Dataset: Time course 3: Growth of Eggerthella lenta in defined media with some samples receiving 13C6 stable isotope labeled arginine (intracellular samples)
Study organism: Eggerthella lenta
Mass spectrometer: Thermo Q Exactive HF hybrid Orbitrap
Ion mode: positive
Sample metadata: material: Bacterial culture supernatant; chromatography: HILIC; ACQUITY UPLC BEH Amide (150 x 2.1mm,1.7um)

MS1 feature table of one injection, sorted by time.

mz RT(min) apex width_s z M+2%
141.9892 2.10 1.2e5 6 - -
208.1808 2.10 1.0e5 50 - -
183.0299 2.10 9.6e4 13 - -
141.9696 2.10 9.5e4 31 - -
176.9598 2.10 6.1e4 8 - -
183.9621 2.10 4.7e4 12 - -
394.3527 2.10 4.2e4 7 - -
183.9848 2.11 1.4e5 23 - -
196.2195 2.11 7.4e4 32 - -
168.0656 2.11 7.0e4 28 - -
301.0268 2.11 4.2e4 4 - -
302.2692 2.12 1.1e5 4 - -
355.8768 2.12 5.2e4 28 - -
536.7276 2.12 4.6e4 24 - -
100.9321 2.13 3.6e5 71 - -
144.9760 2.13 1.2e5 12 - -
97.9651 2.13 6.6e4 16 - -
237.2322 2.13 6.0e4 20 - -
146.9736 2.13 5.1e4 2 - -
219.0482 2.13 5.1e4 13 - -
182.0220 2.13 5.0e4 30 - -
196.1531 2.14 7.3e4 13 - -
337.1213 2.14 5.6e4 20 - -
161.9735 2.14 4.2e4 62 - -
61.0399 2.16 5.6e5 19 - -
214.1191 2.16 1.1e5 7 - -
99.0137 2.16 9.2e4 12 - -
211.1074 2.16 7.5e4 8 - -
194.1181 2.16 4.9e4 5 - -
113.0710 2.17 7.1e5 6 1 -
198.1769 2.17 3.3e5 21 - -
158.0966 2.17 9.1e4 112 - -
168.1383 2.17 5.0e4 18 - -
111.5220 2.17 4.2e4 5 - -
131.0817 2.18 1.7e5 5 - -
226.0280 2.18 9.1e4 5 - -
213.2077 2.18 8.8e4 17 - -
404.8163 2.18 6.1e4 48 - -
239.1494 2.18 5.0e4 23 - -
178.0354 2.19 4.8e4 31 - -
